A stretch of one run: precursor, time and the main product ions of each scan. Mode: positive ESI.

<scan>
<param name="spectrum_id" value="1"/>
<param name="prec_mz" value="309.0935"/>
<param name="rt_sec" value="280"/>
<m_z>92.0504 108.0460 156.0168 156.0797 180.0857 205.0793 206.0872 207.0939 217.0813 234.0838 235.0905 263.0863 264.0906 281.0976 292.2318 307.2498 309.0914</m_z>
<y>3 4 4 6 4 7 24 8 4 6 9 100 16 12 8 3 4</y>
</scan>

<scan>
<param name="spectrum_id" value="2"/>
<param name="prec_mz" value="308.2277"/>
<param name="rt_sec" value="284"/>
<m_z>123.0696 136.0785 162.0977 179.1328 180.0878 181.1098 205.0770 206.0880 207.0955 234.0839 235.0913 262.2169 263.0866 264.0881 281.0964 290.1501 290.2181 291.2222 308.2274</m_z>
<y>7 6 5 11 5 7 5 13 13 4 9 10 73 17 8 4 64 22 100</y>
</scan>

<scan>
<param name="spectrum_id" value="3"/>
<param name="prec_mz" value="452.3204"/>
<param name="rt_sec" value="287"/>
<m_z>83.0612 95.0623 110.0737 111.0772 112.0891 133.1041 139.0561 156.0802 157.0824 404.3032 406.3152 407.3128 408.3282 450.3010 452.3208</m_z>
<y>2 4 53 3 4 2 2 40 3 3 28 7 6 8 100</y>
</scan>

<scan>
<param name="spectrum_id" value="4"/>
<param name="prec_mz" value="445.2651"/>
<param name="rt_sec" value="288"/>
<m_z>95.0888 104.0541 110.0722 119.0881 121.1037 133.0345 133.1055 136.0655 150.0632 156.0801 157.1062 159.0875 159.1218 293.2196 353.2491 354.2528 371.2629 397.2122 415.2228 442.2986 443.2509 445.2653</m_z>
<y>7 5 5 5 5 5 6 12 10 5 5 4 6 4 9 5 10 5 5 6 9 100</y>
</scan>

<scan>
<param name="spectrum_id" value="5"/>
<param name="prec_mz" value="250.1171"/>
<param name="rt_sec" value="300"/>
<m_z>134.0487 152.0591 165.0262 167.0269 182.0531 183.0556 194.0549 204.1404 250.1143</m_z>
<y>34 3 14 7 100 8 8 5 3</y>
</scan>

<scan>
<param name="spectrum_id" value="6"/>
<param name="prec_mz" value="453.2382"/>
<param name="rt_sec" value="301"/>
<m_z>110.0728 119.0869 133.1055 147.1183 156.0800 211.1506 247.1687 261.1884 311.1371 339.2307 340.2376 355.2721 356.2803 385.2271 408.3261 413.2078 415.2543 416.2547 431.2168 433.2657 450.2922 451.2859</m_z>
<y>14 4 4 6 10 5 4 6 5 11 4 7 4 7 4 10 100 11 10 6 5 4</y>
</scan>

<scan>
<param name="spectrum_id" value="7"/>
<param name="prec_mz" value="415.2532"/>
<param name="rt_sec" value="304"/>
<m_z>93.0712 95.0870 107.0892 124.0448 145.1035 157.1054 159.1198 161.1350 323.0984 339.2324 355.2670 395.3010 413.2732 415.2534</m_z>
<y>2 2 2 2 2 2 2 2 2 2 2 2 16 100</y>
</scan>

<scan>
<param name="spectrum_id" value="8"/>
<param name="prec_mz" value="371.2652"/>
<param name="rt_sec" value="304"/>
<m_z>105.0719 107.0880 119.0878 121.1033 131.0884 133.1034 145.1043 147.1196 157.1036 159.1206 161.1361 171.1191 173.1354 185.1358 199.1514 213.1686 227.1822 247.1741 254.2084 355.2692 356.2742 371.2631</m_z>
<y>17 18 20 13 15 24 23 27 15 31 17 20 15 22 25 28 12 12 13 100 12 22</y>
</scan>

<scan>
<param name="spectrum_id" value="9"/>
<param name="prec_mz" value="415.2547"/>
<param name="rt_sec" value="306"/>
<m_z>124.0424 131.0880 132.0153 147.1205 279.1821 302.1508 413.1993 413.2737 415.2541</m_z>
<y>5 4 6 5 4 7 7 97 100</y>
</scan>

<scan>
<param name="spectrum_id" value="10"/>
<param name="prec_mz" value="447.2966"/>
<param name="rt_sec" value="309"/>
<m_z>145.1028 147.1186 152.0615 157.1019 215.1840 393.2863 411.2965 427.2226 429.2744 445.2748 447.2961</m_z>
<y>5 2 5 4 2 2 3 3 3 11 100</y>
</scan>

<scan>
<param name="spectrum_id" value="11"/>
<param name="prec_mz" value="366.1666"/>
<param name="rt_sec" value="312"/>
<m_z>182.0530 183.0552 184.0479 194.0531 250.1172 251.1190</m_z>
<y>100 7 4 23 59 9</y>
</scan>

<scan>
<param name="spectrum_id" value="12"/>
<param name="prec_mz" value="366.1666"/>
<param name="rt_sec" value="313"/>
<m_z>134.0495 182.0529 183.0537 184.0467 194.0519 250.1162 251.1178</m_z>
<y>3 100 8 3 29 44 6</y>
</scan>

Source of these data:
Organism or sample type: Mus musculus
Mass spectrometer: maXis
Preparation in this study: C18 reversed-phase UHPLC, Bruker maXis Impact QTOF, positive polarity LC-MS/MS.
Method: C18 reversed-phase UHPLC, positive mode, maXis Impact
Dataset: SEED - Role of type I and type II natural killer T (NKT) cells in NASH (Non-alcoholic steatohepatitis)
